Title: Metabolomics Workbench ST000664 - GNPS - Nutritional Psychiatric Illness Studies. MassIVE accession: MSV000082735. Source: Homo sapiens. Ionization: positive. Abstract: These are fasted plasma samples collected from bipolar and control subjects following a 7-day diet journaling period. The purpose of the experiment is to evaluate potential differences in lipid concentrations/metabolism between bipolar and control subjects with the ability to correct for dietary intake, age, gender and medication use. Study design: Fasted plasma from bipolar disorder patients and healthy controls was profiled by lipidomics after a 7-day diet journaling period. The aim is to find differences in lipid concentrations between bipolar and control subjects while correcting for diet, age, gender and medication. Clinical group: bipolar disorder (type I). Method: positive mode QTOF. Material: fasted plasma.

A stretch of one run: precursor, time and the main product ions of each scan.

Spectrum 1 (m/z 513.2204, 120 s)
<pre>
104.1079, 2%
146.8708, 2%
148.8904, 2%
184.0736, 9%
185.0744, 9%
186.0750, 7%
187.0784, 3%
195.0334, 5%
232.9818, 16%
250.9888, 4%
317.1773, 1%
319.1950, 11%
460.3778, 2%
461.9400, 3%
486.7513, 2%
492.3393, 1%
492.3690, 2%
494.3659, 2%
495.3509, 2%
495.9933, 5%
496.4093, 6%
513.2208, 100%
</pre>

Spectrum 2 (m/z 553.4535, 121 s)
<pre>
59.0633, 54%
236.1563, 10%
371.2209, 13%
473.2520, 55%
473.2670, 7%
553.4544, 100%
</pre>

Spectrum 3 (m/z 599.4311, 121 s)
<pre>
59.0630, 6%
319.1949, 100%
337.2052, 11%
599.4336, 51%
</pre>

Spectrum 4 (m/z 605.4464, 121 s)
<pre>
217.0237, 16%
325.2097, 100%
411.0467, 19%
</pre>

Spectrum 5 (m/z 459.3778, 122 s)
<pre>
59.0631, 84%
195.0317, 7%
297.2406, 14%
401.1884, 52%
441.3313, 11%
441.3639, 6%
442.3132, 6%
459.3812, 100%
</pre>

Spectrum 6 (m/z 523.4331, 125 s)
<pre>
59.0617, 6%
86.0992, 4%
104.1076, 17%
105.1101, 7%
125.0003, 7%
184.0734, 100%
185.0752, 30%
340.2950, 8%
505.3407, 59%
505.4212, 29%
523.4319, 29%
</pre>

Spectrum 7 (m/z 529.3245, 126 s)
<pre>
86.0985, 2%
90.0667, 1%
104.1081, 12%
118.9235, 1%
133.0876, 3%
134.0894, 1%
162.9483, 4%
240.1062, 1%
327.2190, 3%
327.2906, 8%
328.2103, 3%
329.2016, 3%
329.2163, 2%
330.2154, 6%
335.2124, 3%
335.2263, 2%
445.2050, 5%
492.2789, 9%
492.3398, 5%
492.3565, 11%
499.7874, 7%
529.3302, 100%
</pre>

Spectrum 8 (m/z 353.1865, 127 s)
<pre>
57.0738, 1%
83.0511, 11%
95.0846, 2%
124.1227, 1%
146.8742, 2%
147.0794, 2%
147.1162, 3%
148.8883, 3%
159.0196, 4%
211.0580, 2%
215.0863, 1%
232.9835, 10%
250.9935, 2%
293.0071, 10%
297.1225, 3%
311.0160, 1%
318.2932, 2%
319.2943, 1%
335.2984, 1%
336.2982, 17%
336.3254, 3%
353.1891, 100%
</pre>

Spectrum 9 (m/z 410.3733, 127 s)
<pre>
59.0635, 47%
149.0239, 14%
167.0357, 2%
279.1555, 3%
307.1831, 2%
393.2291, 5%
393.3249, 2%
410.3735, 100%
</pre>

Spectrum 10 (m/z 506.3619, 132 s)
<pre>
104.1096, 2%
124.9991, 1%
147.0220, 3%
166.0602, 2%
175.0168, 1%
181.0253, 2%
184.0765, 4%
240.0941, 3%
271.2008, 1%
321.0270, 3%
321.0385, 3%
365.3009, 6%
377.0887, 13%
433.1539, 14%
447.2829, 1%
489.2146, 22%
506.3560, 100%
</pre>

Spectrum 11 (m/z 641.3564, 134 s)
<pre>
111.0925, 84%
581.3047, 7%
641.3573, 100%
</pre>

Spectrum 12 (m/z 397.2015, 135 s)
<pre>
119.0868, 100%
133.0625, 5%
133.0721, 5%
149.0277, 10%
150.0247, 8%
171.1167, 5%
196.1266, 4%
199.1085, 4%
295.1972, 13%
296.1981, 27%
314.2155, 10%
380.3368, 5%
397.2011, 95%
</pre>

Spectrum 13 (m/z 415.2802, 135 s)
<pre>
119.0863, 9%
295.1932, 100%
296.1923, 11%
313.2047, 30%
355.2184, 22%
415.2831, 84%
</pre>

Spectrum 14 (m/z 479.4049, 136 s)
<pre>
59.0637, 15%
177.1149, 1%
195.0354, 5%
217.0190, 7%
223.0239, 1%
235.1356, 3%
299.1792, 2%
314.9961, 4%
317.2084, 1%
359.2039, 3%
359.2189, 3%
443.3750, 3%
479.4022, 100%
</pre>

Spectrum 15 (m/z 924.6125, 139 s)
<pre>
195.1219, 33%
377.3283, 54%
394.3532, 100%
411.0443, 18%
412.0474, 12%
531.2811, 9%
546.3419, 5%
607.1659, 4%
668.2701, 9%
864.6050, 6%
</pre>

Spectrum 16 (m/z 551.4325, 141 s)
<pre>
119.0855, 10%
120.0891, 5%
295.1945, 100%
313.2052, 20%
491.2272, 4%
534.2881, 36%
551.4350, 73%
</pre>

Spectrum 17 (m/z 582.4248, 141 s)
<pre>
184.0732, 41%
524.3691, 100%
582.4291, 11%
</pre>

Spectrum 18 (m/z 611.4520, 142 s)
<pre>
295.1942, 100%
313.2052, 23%
355.2163, 9%
551.4326, 88%
569.4431, 6%
576.4634, 6%
594.4842, 5%
611.4524, 28%
</pre>

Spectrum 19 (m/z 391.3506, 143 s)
<pre>
58.8913, 3%
59.0632, 62%
116.9719, 4%
149.0236, 30%
167.0370, 10%
195.0381, 8%
197.0391, 3%
281.1820, 4%
331.0524, 4%
356.2925, 9%
373.0512, 6%
374.2321, 4%
391.3556, 100%
</pre>

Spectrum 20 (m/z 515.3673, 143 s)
<pre>
59.0617, 2%
217.0168, 5%
247.1664, 21%
265.1778, 37%
273.1823, 16%
291.1953, 10%
319.2193, 2%
321.2423, 2%
411.1570, 2%
411.1762, 5%
444.3796, 4%
453.1734, 4%
455.1727, 4%
455.1923, 3%
462.3885, 7%
462.4128, 2%
473.1938, 19%
480.4178, 2%
498.3821, 2%
498.4073, 6%
513.7419, 2%
515.3670, 100%
</pre>

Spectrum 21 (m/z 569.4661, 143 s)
<pre>
104.1091, 5%
184.0754, 44%
195.0339, 13%
237.0834, 15%
317.2646, 17%
374.2956, 14%
375.2526, 14%
375.2731, 19%
375.3083, 35%
376.3319, 42%
511.3609, 100%
524.3817, 22%
533.4463, 11%
534.4744, 11%
551.4440, 62%
551.4729, 34%
569.4736, 34%
</pre>

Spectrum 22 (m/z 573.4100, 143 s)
<pre>
59.0691, 3%
195.0360, 21%
217.0212, 4%
256.9712, 2%
289.1563, 3%
317.1858, 11%
453.1826, 43%
453.2126, 4%
471.1891, 3%
471.2053, 3%
511.2035, 3%
513.1743, 3%
513.1946, 2%
513.2149, 10%
513.3192, 15%
514.2955, 4%
541.3893, 3%
555.4439, 7%
573.4165, 100%
</pre>

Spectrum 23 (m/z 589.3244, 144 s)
<pre>
59.0631, 15%
587.4335, 1%
589.3254, 100%
</pre>

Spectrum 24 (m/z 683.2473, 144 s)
<pre>
324.9085, 6%
427.0118, 96%
445.0158, 17%
544.1971, 5%
554.8401, 7%
683.2532, 100%
</pre>

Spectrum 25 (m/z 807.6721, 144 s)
<pre>
295.1982, 57%
313.2054, 13%
489.2147, 5%
489.2370, 8%
490.2116, 27%
490.2394, 7%
491.2250, 21%
493.2127, 14%
525.3710, 7%
547.3609, 7%
551.2402, 5%
551.4342, 100%
569.4159, 6%
613.4200, 18%
613.4426, 16%
746.4436, 6%
747.4460, 21%
747.4631, 7%
747.4865, 13%
807.6622, 40%
807.6840, 26%
</pre>

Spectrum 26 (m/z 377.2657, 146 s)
<pre>
98.9781, 1%
116.9734, 1%
195.0361, 1%
195.1194, 1%
256.9648, 15%
274.9709, 2%
295.1927, 5%
313.2077, 1%
316.9987, 1%
317.0183, 1%
317.1796, 2%
377.2653, 100%
</pre>

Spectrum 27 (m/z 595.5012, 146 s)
<pre>
185.1160, 5%
277.2165, 5%
279.2332, 8%
375.3538, 5%
391.3552, 19%
401.1955, 41%
403.3569, 6%
405.3685, 12%
417.3356, 5%
435.3442, 19%
463.3972, 4%
535.1618, 5%
535.1865, 5%
541.4644, 12%
559.4697, 64%
560.4675, 28%
577.4810, 100%
578.4795, 5%
578.5000, 4%
</pre>

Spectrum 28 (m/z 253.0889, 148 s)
<pre>
59.0634, 42%
116.9685, 65%
134.9795, 5%
195.0364, 100%
253.0878, 11%
</pre>

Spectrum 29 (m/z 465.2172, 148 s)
<pre>
59.0626, 5%
197.0684, 8%
220.1241, 31%
220.1443, 5%
223.1444, 23%
225.0726, 8%
235.1479, 100%
236.1487, 12%
237.1619, 25%
237.1729, 9%
281.1082, 8%
293.2977, 9%
313.1336, 6%
331.1454, 90%
403.2069, 5%
447.3141, 7%
</pre>

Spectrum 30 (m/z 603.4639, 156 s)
<pre>
321.2100, 100%
339.2204, 15%
603.4627, 68%
</pre>

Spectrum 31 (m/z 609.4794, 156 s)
<pre>
327.2274, 100%
415.2063, 11%
551.3892, 6%
609.4717, 19%
</pre>

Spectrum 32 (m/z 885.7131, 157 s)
<pre>
321.2103, 54%
339.2213, 8%
603.4674, 100%
885.7188, 18%
</pre>

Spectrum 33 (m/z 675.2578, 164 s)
<pre>
267.1240, 7%
268.1284, 4%
323.1863, 11%
324.1903, 7%
415.1779, 5%
416.1772, 5%
433.1898, 4%
434.1904, 4%
471.2384, 4%
472.2386, 8%
489.2520, 4%
490.2516, 8%
527.3050, 3%
528.3040, 11%
545.3145, 8%
546.3123, 21%
584.3673, 3%
602.3762, 13%
637.3043, 2%
640.4229, 3%
658.4445, 8%
675.2595, 100%
</pre>

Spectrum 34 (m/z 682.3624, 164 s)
<pre>
469.1221, 1%
525.1774, 2%
525.2017, 1%
581.2469, 11%
637.2968, 18%
680.2069, 1%
682.3625, 100%
</pre>

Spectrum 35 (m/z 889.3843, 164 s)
<pre>
59.0626, 8%
195.0362, 30%
253.0893, 100%
695.3538, 27%
889.3823, 20%
</pre>

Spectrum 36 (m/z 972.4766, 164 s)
<pre>
581.2413, 16%
637.3046, 100%
654.3306, 25%
972.4780, 14%
</pre>

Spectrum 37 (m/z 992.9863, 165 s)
<pre>
581.2415, 17%
637.3009, 100%
638.3115, 5%
654.3298, 19%
659.2842, 15%
660.2910, 9%
661.2968, 12%
662.2888, 9%
695.3542, 69%
696.3657, 5%
992.9875, 8%
</pre>

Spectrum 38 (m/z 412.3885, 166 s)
<pre>
59.0631, 56%
217.0162, 18%
218.0196, 15%
232.9809, 5%
353.2647, 49%
354.2768, 3%
395.2993, 8%
395.3597, 3%
412.3884, 100%
</pre>

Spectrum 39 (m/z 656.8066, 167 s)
<pre>
527.1848, 9%
581.2405, 7%
582.2461, 9%
583.2460, 41%
637.3033, 18%
639.3092, 100%
640.3114, 14%
656.8046, 4%
</pre>

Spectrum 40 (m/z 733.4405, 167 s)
<pre>
59.0622, 4%
97.0770, 20%
184.0693, 8%
237.0849, 3%
402.1955, 8%
403.1930, 9%
599.4348, 2%
660.2845, 25%
660.2982, 5%
660.3247, 4%
673.4398, 3%
673.4615, 12%
675.2502, 11%
733.4319, 100%
</pre>

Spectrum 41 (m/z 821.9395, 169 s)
<pre>
581.2449, 17%
637.3055, 74%
654.3344, 19%
656.8105, 19%
659.2892, 100%
821.9391, 14%
</pre>

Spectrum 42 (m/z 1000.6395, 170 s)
<pre>
151.0969, 50%
347.3143, 55%
364.3436, 100%
581.2432, 21%
637.3079, 17%
637.3311, 12%
669.3976, 5%
669.9254, 8%
670.2659, 10%
670.3931, 15%
880.4852, 14%
1000.6512, 15%
</pre>

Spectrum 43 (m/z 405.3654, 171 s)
<pre>
59.0628, 100%
95.0880, 4%
99.0416, 6%
116.9705, 13%
167.0330, 12%
195.0363, 40%
295.1998, 15%
319.2934, 21%
344.9991, 11%
359.2653, 11%
369.2366, 14%
370.3105, 18%
</pre>

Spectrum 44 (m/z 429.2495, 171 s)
<pre>
295.1950, 100%
313.2045, 15%
369.2310, 12%
429.2521, 82%
</pre>

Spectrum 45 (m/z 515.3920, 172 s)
<pre>
181.1617, 6%
199.1680, 7%
200.1715, 11%
217.1824, 14%
218.1862, 6%
223.0490, 16%
231.1439, 13%
295.1889, 29%
313.2802, 4%
321.2136, 4%
349.1415, 4%
350.2591, 100%
353.2676, 80%
369.2285, 6%
409.2217, 12%
455.2278, 18%
455.2412, 17%
455.2704, 13%
515.3925, 64%
</pre>

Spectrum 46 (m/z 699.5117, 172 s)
<pre>
295.1937, 37%
313.2049, 9%
351.2222, 2%
369.2375, 49%
369.2743, 3%
387.2410, 26%
429.2534, 7%
461.2761, 5%
607.4384, 4%
607.4648, 21%
607.4940, 2%
625.4686, 35%
639.3065, 3%
639.4896, 25%
640.4849, 3%
640.5087, 3%
699.5078, 100%
</pre>

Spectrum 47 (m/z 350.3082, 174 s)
<pre>
239.2376, 7%
240.2406, 6%
241.2432, 17%
259.2507, 5%
313.2718, 8%
314.2769, 6%
315.2795, 100%
333.2904, 63%
</pre>

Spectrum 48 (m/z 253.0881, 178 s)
<pre>
59.0632, 38%
116.9683, 62%
134.9793, 6%
195.0373, 100%
253.0909, 7%
</pre>

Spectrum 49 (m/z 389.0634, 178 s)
<pre>
116.9683, 30%
195.0364, 100%
371.0537, 20%
389.0668, 6%
</pre>

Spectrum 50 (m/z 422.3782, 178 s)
<pre>
71.0895, 8%
89.0596, 9%
133.0856, 10%
151.0955, 16%
169.1921, 6%
195.0363, 12%
195.1199, 7%
256.9698, 5%
301.2778, 9%
316.3246, 4%
319.2873, 100%
321.2130, 7%
386.1625, 4%
387.3504, 4%
405.3574, 51%
422.3736, 21%
</pre>

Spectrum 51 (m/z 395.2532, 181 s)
<pre>
59.0641, 6%
98.9431, 6%
201.0409, 24%
219.0592, 8%
294.0095, 9%
321.2082, 62%
335.0543, 5%
335.2266, 11%
335.2395, 4%
378.3037, 3%
378.3325, 5%
395.2549, 100%
</pre>

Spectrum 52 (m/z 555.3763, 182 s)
<pre>
59.0640, 11%
73.0500, 5%
208.0282, 6%
223.0620, 24%
224.0639, 18%
267.0010, 14%
267.9983, 15%
281.0543, 17%
282.0512, 32%
286.0145, 8%
298.0849, 7%
355.0709, 36%
356.0715, 81%
371.1011, 56%
372.1029, 100%
520.1180, 7%
520.1451, 11%
538.1513, 18%
538.4332, 4%
555.3792, 67%
</pre>

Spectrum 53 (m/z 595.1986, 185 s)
<pre>
59.0625, 37%
195.0357, 2%
239.0039, 4%
279.2389, 2%
368.8995, 2%
391.3587, 2%
391.3719, 2%
401.1945, 19%
401.2809, 2%
405.3794, 2%
471.1617, 2%
474.9711, 4%
524.4559, 7%
535.2438, 3%
542.4332, 2%
542.4584, 7%
559.4728, 13%
560.4732, 31%
577.4382, 2%
577.4762, 6%
578.4827, 20%
595.1998, 100%
</pre>

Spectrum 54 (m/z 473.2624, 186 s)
<pre>
59.0621, 23%
88.0776, 12%
116.9695, 9%
195.0376, 43%
217.0253, 2%
237.0817, 9%
279.0923, 26%
293.0058, 11%
295.2025, 9%
313.2170, 4%
390.9629, 11%
412.9589, 5%
413.2042, 6%
420.3901, 15%
432.2324, 7%
473.2654, 100%
</pre>

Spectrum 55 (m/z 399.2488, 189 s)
<pre>
57.0763, 3%
59.0621, 21%
101.0995, 17%
173.1008, 7%
199.0675, 11%
199.0809, 3%
214.9535, 6%
256.9612, 21%
299.1584, 44%
299.1715, 26%
321.2106, 10%
338.9680, 31%
381.3188, 30%
399.2467, 100%
</pre>

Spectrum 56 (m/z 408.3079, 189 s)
<pre>
81.0198, 12%
94.0276, 6%
164.1011, 5%
178.1218, 5%
192.1344, 7%
195.1210, 16%
206.1549, 6%
220.1654, 5%
221.1764, 72%
222.1792, 10%
248.1596, 6%
249.1761, 4%
250.1783, 100%
266.1732, 40%
362.3014, 24%
391.2755, 4%
391.3553, 7%
406.2893, 26%
408.3022, 56%
</pre>

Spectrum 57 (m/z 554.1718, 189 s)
<pre>
207.0322, 9%
223.0639, 28%
225.0427, 8%
266.9989, 27%
281.0504, 25%
297.0813, 7%
355.0696, 75%
371.1024, 100%
519.1326, 7%
537.1525, 8%
554.1720, 24%
</pre>

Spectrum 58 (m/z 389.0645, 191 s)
<pre>
116.9675, 29%
195.0355, 100%
371.0545, 18%
389.0672, 6%
</pre>

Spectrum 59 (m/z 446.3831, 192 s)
<pre>
59.0622, 41%
60.0678, 5%
309.1874, 12%
309.2107, 100%
327.2208, 9%
446.3809, 59%
</pre>

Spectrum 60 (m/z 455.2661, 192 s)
<pre>
149.0255, 9%
261.1138, 4%
321.2093, 100%
339.2227, 10%
395.2369, 4%
395.2562, 12%
455.2708, 38%
</pre>

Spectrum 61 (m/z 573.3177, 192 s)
<pre>
119.0787, 4%
119.0833, 9%
119.0928, 5%
133.0650, 4%
133.1041, 17%
161.1299, 46%
195.0361, 10%
217.0173, 59%
305.1630, 7%
321.2090, 8%
379.2789, 12%
397.2104, 8%
411.0264, 8%
439.2500, 12%
520.4633, 6%
556.3351, 8%
573.3215, 100%
</pre>

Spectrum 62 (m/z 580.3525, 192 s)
<pre>
116.9696, 14%
195.0355, 100%
562.4922, 11%
580.3593, 13%
</pre>

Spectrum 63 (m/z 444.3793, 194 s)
<pre>
59.0637, 52%
83.0868, 4%
100.1127, 29%
250.1794, 5%
309.2121, 26%
310.2151, 72%
311.2991, 6%
323.2251, 28%
324.2291, 100%
328.2274, 9%
341.2374, 9%
342.2385, 15%
381.3804, 5%
383.2412, 8%
384.2491, 37%
401.3640, 5%
427.3896, 5%
444.3752, 76%
</pre>
